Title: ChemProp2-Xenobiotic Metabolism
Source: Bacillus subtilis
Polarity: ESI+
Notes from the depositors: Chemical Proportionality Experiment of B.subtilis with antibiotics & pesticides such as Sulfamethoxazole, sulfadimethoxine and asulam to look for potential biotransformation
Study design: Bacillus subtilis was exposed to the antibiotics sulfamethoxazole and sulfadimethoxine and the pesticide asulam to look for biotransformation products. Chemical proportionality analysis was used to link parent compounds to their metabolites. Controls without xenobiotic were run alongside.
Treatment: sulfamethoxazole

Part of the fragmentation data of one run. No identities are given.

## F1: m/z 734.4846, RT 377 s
{"moz": [74.097,82.946,147.185,183.162,184.166,185.159,218.919,276.142,294.224,295.942,303.327],
 "intensity": [999,45,134,471,50,483,42,37,63,35,80]}

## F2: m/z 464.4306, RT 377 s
{"moz": [57.071,74.097,100.640,151.669,218.383,218.408,303.330],
 "intensity": [87,999,46,48,104,216,98]}

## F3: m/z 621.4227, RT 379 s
{"moz": [59.050,71.032,74.097,117.091,132.918,147.186,183.162,184.164,185.159,303.322,621.420],
 "intensity": [67,15,999,22,14,103,538,14,127,21,43]}

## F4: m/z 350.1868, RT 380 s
{"moz": [57.067,57.070,66.975,74.097,96.079,132.055,303.337],
 "intensity": [31,40,27,999,183,691,45]}

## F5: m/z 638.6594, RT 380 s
{"moz": [57.071,61.077,74.097,88.895,210.185,220.222,227.211,281.295,282.279,283.264,299.306,303.329,309.326,310.310,311.294,327.337,478.420,565.567],
 "intensity": [71,20,477,20,90,68,31,284,937,87,262,22,299,999,91,263,23,126]}

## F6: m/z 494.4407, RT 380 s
{"moz": [56.927,57.071,74.097,223.970],
 "intensity": [40,80,999,50]}

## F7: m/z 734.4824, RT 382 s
{"moz": [74.097,80.949,83.095,99.970,147.186,161.806,183.163,185.160,226.950,303.340,506.732,525.426,655.575],
 "intensity": [999,69,51,55,147,55,431,450,59,118,57,58,60]}

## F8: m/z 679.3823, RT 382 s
{"moz": [72.884,74.097,76.101,96.079,132.055,134.052,183.163,205.144,217.223,217.250,241.121,250.841,303.341,303.741,546.695],
 "intensity": [70,628,68,90,999,278,250,149,303,261,124,63,144,64,70]}

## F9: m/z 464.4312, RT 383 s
{"moz": [57.070,74.097,96.047,197.792,217.970,217.996,303.318,315.931,444.321],
 "intensity": [119,999,49,62,77,225,53,58,54]}

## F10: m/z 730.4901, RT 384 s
{"moz": [52.941,57.071,59.050,74.097,80.948,90.977,147.186,183.163,185.158,216.923,287.327,292.228,303.350,343.730,403.290,664.498],
 "intensity": [22,25,31,999,51,36,124,816,134,45,26,42,31,27,32,26]}

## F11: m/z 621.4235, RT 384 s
{"moz": [57.950,59.050,74.097,118.869,147.186,183.162,185.159,303.318,321.723,440.303,584.525,593.486,621.420],
 "intensity": [23,22,999,29,79,412,85,101,27,22,25,31,34]}

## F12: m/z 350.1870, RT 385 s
{"moz": [74.097,96.079,132.055,217.868,303.316],
 "intensity": [999,156,739,140,36]}

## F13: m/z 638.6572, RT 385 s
{"moz": [57.071,59.050,61.077,68.933,74.097,179.883,260.793,281.295,282.279,283.264,299.306,303.313,309.327,310.269,310.311,311.294,327.337,565.569],
 "intensity": [67,33,30,21,365,21,20,261,999,99,222,34,277,33,971,103,227,98]}

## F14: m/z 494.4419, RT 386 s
{"moz": [57.071,74.097,130.890,303.315,303.348,334.316],
 "intensity": [134,999,46,63,62,52]}

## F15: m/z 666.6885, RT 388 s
{"moz": [57.071,74.097,80.948,82.945,90.977,124.851,226.950,309.327,310.269,310.310,327.337,397.365,401.131,593.592],
 "intensity": [29,214,26,27,25,20,24,297,36,999,234,19,18,61]}

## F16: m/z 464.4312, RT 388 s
{"moz": [56.064,57.070,71.809,74.097,135.456,145.230,219.403],
 "intensity": [41,128,44,999,49,47,191]}

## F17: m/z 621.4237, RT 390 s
{"moz": [74.097,84.941,86.988,147.185,183.162,185.159,303.306,303.348,621.420],
 "intensity": [999,27,29,80,543,153,54,94,40]}

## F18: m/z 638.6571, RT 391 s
{"moz": [57.070,61.077,74.097,281.295,282.243,282.280,282.316,282.333,283.263,299.306,303.306,303.344,309.327,310.269,310.311,311.295,327.337,565.568],
 "intensity": [64,28,383,244,19,941,23,20,103,267,19,40,256,32,999,110,237,117]}

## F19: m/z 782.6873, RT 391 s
{"moz": [57.071,74.097,90.977,205.233,216.922,217.908,267.925,303.341,433.289,481.103,493.965,615.375],
 "intensity": [118,999,26,21,23,111,19,29,19,18,18,22]}

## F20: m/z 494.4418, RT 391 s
{"moz": [57.071,74.097,138.937,303.310],
 "intensity": [95,999,42,50]}

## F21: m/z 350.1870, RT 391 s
{"moz": [55.955,64.070,68.918,74.097,96.079,132.055,241.122,303.333],
 "intensity": [31,29,33,999,170,708,34,79]}

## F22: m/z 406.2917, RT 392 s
{"moz": [74.097,75.101,260.957,272.706],
 "intensity": [999,111,64,66]}

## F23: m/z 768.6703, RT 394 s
{"moz": [57.070,74.097,79.039,89.931,155.076,211.176,220.233,303.329,543.398,674.706],
 "intensity": [124,999,31,30,32,37,140,42,43,48]}

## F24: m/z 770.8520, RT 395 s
{"moz": [53.960,74.097,90.977,129.987,158.965,218.040,226.951,362.926,403.193,499.827,572.524],
 "intensity": [48,278,543,71,508,50,999,75,50,50,58]}

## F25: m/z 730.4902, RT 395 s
{"moz": [74.097,80.948,97.055,98.051,147.186,175.895,183.162,185.160,216.923],
 "intensity": [999,96,50,48,80,43,587,128,86]}

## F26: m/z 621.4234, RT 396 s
{"moz": [59.907,74.097,79.006,147.186,183.162,185.159,303.329,573.050],
 "intensity": [38,999,37,89,513,125,176,42]}

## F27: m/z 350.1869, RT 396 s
{"moz": [74.097,96.079,132.055,234.010,243.092,303.310],
 "intensity": [999,169,705,41,44,90]}

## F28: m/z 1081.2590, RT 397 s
{"moz": [80.949,90.977,120.137,158.964,216.923,219.073,219.098,226.951,291.318,303.333,361.193,525.237,1081.258],
 "intensity": [43,51,51,48,116,65,158,52,51,58,39,42,999]}

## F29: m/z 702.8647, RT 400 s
{"moz": [50.007,57.034,59.050,74.097,89.060,90.977,133.086,158.964,217.922,217.947,222.001,226.927,226.951,303.316,323.161,362.923,688.723,695.240],
 "intensity": [31,37,102,31,32,575,38,584,50,153,45,59,999,47,33,73,36,36]}

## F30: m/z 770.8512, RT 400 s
{"moz": [74.097,80.949,88.937,90.977,129.988,158.964,226.952,303.325,362.923,525.044,708.376],
 "intensity": [331,42,43,565,54,560,999,132,82,51,52]}

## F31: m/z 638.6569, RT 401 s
{"moz": [57.071,74.097,281.295,282.279,282.315,283.265,299.306,303.324,309.327,310.311,310.343,311.294,327.337,539.346,565.568],
 "intensity": [81,401,243,931,24,145,262,40,247,999,14,86,235,20,122]}

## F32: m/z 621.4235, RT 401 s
{"moz": [74.097,79.015,127.042,147.185,183.162,185.159,286.202,303.329,369.948],
 "intensity": [999,49,47,100,573,100,42,215,45]}

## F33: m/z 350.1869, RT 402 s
{"moz": [74.097,96.079,132.055,220.995,221.018,337.989],
 "intensity": [999,164,714,68,83,37]}

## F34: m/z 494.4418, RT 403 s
{"moz": [57.071,74.097,285.910],
 "intensity": [130,999,48]}

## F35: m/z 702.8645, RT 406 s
{"moz": [55.069,74.097,80.954,89.060,90.977,129.987,158.964,160.973,226.952,226.977,303.892,362.926],
 "intensity": [38,47,29,55,673,68,658,26,999,54,31,54]}

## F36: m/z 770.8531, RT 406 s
{"moz": [57.071,74.097,83.971,90.977,107.913,118.923,129.987,158.964,226.952,231.110,294.937,303.344,362.924,401.813],
 "intensity": [37,388,39,638,39,38,86,539,999,39,49,57,88,37]}

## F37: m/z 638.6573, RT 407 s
{"moz": [57.071,74.097,112.865,281.296,282.243,282.279,282.315,283.264,299.306,309.326,310.310,310.342,311.294,327.337,379.671,450.814,565.570],
 "intensity": [54,374,15,231,27,999,40,135,241,274,982,19,116,233,17,17,95]}

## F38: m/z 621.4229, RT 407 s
{"moz": [74.097,105.126,147.186,183.162,185.160,268.279,275.193,447.463,475.374,621.426],
 "intensity": [999,52,87,469,106,54,55,56,62,113]}

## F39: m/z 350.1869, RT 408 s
{"moz": [74.097,96.079,132.055,303.340,339.399],
 "intensity": [999,207,685,88,56]}

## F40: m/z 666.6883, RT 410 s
{"moz": [57.071,74.097,90.977,158.964,216.965,309.326,310.269,310.311,327.336,455.264,593.598],
 "intensity": [24,205,51,21,14,255,28,999,227,16,70]}

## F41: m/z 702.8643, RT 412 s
{"moz": [74.097,89.060,90.977,129.987,158.964,218.078,226.951,226.977,237.244,303.330,362.926],
 "intensity": [29,66,703,51,585,135,999,48,24,39,47]}

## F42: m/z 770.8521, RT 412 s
{"moz": [64.074,74.097,77.095,90.977,129.988,158.964,226.951,265.960,279.950,292.896,294.938,303.318,362.927],
 "intensity": [31,183,27,612,44,564,999,34,28,34,34,36,80]}

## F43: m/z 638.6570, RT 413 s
{"moz": [57.071,61.077,71.086,74.097,221.791,281.295,282.243,282.279,282.315,283.263,299.271,299.306,309.325,310.310,311.293,327.336,419.408,565.567],
 "intensity": [67,20,21,414,43,267,31,931,16,127,19,261,273,999,120,280,18,128]}

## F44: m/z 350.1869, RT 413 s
{"moz": [74.097,96.079,132.055,263.021,282.012,303.331],
 "intensity": [999,221,658,54,49,157]}

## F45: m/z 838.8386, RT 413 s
{"moz": [59.010,74.097,90.977,114.893,129.987,158.964,181.098,226.927,226.952,294.939,303.306,303.340,362.927,430.909],
 "intensity": [38,202,492,39,54,528,39,72,999,56,45,80,184,51]}

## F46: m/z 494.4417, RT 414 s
{"moz": [57.071,74.097,161.201,199.190,303.338,465.378],
 "intensity": [99,999,45,39,80,59]}

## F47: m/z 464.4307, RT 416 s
{"moz": [57.070,74.097,105.895,202.214,262.013,300.720,303.328,358.439,434.491],
 "intensity": [119,999,58,50,47,51,169,49,52]}

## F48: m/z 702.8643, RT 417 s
{"moz": [55.998,59.050,87.021,89.060,90.977,119.857,129.988,158.964,218.080,226.952,294.939,303.316,362.925,628.835],
 "intensity": [17,17,22,40,762,24,66,583,98,999,27,23,42,19]}

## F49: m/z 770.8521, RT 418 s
{"moz": [57.071,74.097,80.065,90.977,129.987,158.964,192.823,226.952,294.937,303.334,355.004,362.925],
 "intensity": [28,162,28,632,32,556,24,999,27,57,27,97]}

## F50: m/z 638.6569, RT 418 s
{"moz": [57.071,61.077,74.097,168.131,281.295,282.242,282.279,283.262,299.306,303.328,309.326,310.311,311.294,327.337,396.005,399.961,565.562],
 "intensity": [56,24,377,17,275,23,999,158,259,92,243,970,137,234,19,15,96]}

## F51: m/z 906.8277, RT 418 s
{"moz": [74.097,76.944,90.977,158.964,226.951,265.962,275.906,303.334,362.926,430.913,737.834,834.551],
 "intensity": [106,35,399,423,999,57,38,87,225,63,49,44]}

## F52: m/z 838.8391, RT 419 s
{"moz": [66.080,74.097,90.977,129.988,144.124,158.964,203.960,226.952,226.977,265.962,294.940,362.928,430.913],
 "intensity": [30,146,503,40,28,564,31,999,57,48,42,147,42]}

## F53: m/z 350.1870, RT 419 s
{"moz": [74.097,96.079,96.106,119.915,132.055,303.344],
 "intensity": [999,181,73,52,586,163]}

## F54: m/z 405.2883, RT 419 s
{"moz": [74.097,80.948,82.945,90.978,147.185,159.862,183.163,185.159,217.262,226.992,303.322],
 "intensity": [999,49,103,43,44,34,36,55,268,28,70]}

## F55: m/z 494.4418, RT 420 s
{"moz": [53.948,57.071,68.080,74.097,133.074,303.330,321.321],
 "intensity": [48,115,52,999,48,101,54]}

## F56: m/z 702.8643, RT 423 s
{"moz": [74.097,89.060,90.977,129.988,133.087,153.958,158.964,222.103,222.123,226.951,226.990,294.939,342.062,353.992,362.924],
 "intensity": [26,39,734,48,19,22,619,32,26,999,25,22,18,17,51]}

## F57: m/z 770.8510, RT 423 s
{"moz": [74.097,90.977,129.988,158.964,226.952,265.962,294.938,303.328,346.810,362.926],
 "intensity": [113,559,48,675,999,27,41,50,23,110]}

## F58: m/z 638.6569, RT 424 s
{"moz": [57.071,61.076,74.097,85.102,158.892,281.295,282.279,282.316,283.262,299.306,303.311,309.326,310.310,311.294,327.298,327.338,540.953,565.570],
 "intensity": [87,16,379,24,15,249,999,22,141,218,51,255,904,169,19,218,16,98]}

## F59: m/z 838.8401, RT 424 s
{"moz": [74.097,90.977,158.964,175.002,226.952,249.778,267.128,303.335,362.926,430.916],
 "intensity": [97,508,523,26,999,28,27,56,207,27]}

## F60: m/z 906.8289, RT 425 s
{"moz": [74.097,90.977,128.926,129.988,158.964,184.148,226.951,226.977,294.940,362.927,430.912,457.937,503.822,571.562,596.247,702.803,746.875],
 "intensity": [82,458,31,31,496,29,999,47,43,219,71,28,29,34,32,30,30]}
